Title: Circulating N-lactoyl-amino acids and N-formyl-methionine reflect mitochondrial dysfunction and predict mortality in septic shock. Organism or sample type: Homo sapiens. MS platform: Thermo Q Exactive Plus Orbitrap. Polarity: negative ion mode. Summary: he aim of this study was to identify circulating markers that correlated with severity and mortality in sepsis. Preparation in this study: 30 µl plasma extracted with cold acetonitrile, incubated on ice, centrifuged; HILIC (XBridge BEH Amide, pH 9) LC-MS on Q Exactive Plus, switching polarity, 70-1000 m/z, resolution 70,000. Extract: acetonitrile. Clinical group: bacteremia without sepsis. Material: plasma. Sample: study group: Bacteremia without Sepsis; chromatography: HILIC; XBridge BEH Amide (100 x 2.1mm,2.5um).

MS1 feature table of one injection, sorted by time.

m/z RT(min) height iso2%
94.030 3.27 4.3e4 -
193.062 3.29 9.6e5 -
263.063 3.29 8.5e5 -
162.839 3.29 7.4e5 -
160.842 3.29 6.9e5 -
71.014 3.29 5.2e5 -
219.024 3.29 4.1e5 -
161.009 3.29 3.9e5 -
188.093 3.29 3.8e5 -
400.198 3.29 3.0e5 -
207.087 3.29 2.4e5 -
359.135 3.29 2.4e5 -
258.992 3.29 2.1e5 -
149.025 3.29 2.1e5 -
182.032 3.29 1.7e5 -
172.098 3.29 1.6e5 -
245.139 3.29 1.6e5 -
343.995 3.29 1.4e5 -
439.161 3.29 1.3e5 -
175.001 3.29 1.2e5 -
349.202 3.29 1.2e5 -
292.071 3.29 1.2e5 -
467.265 3.29 1.1e5 -
398.104 3.29 1.0e5 -
302.065 3.29 1.0e5 -
234.036 3.29 9.4e4 -
330.754 3.29 9.2e4 -
369.119 3.29 9.1e4 -
301.051 3.29 8.9e4 -
567.317 3.29 8.8e4 -
200.986 3.29 8.6e4 -
607.349 3.29 8.2e4 -
222.077 3.29 7.6e4 -
295.082 3.29 7.4e4 -
446.258 3.29 7.4e4 -
273.057 3.29 6.6e4 -
151.022 3.29 6.4e4 -
297.063 3.29 6.3e4 -
163.040 3.30 7.4e5 -
190.054 3.30 7.3e5 -
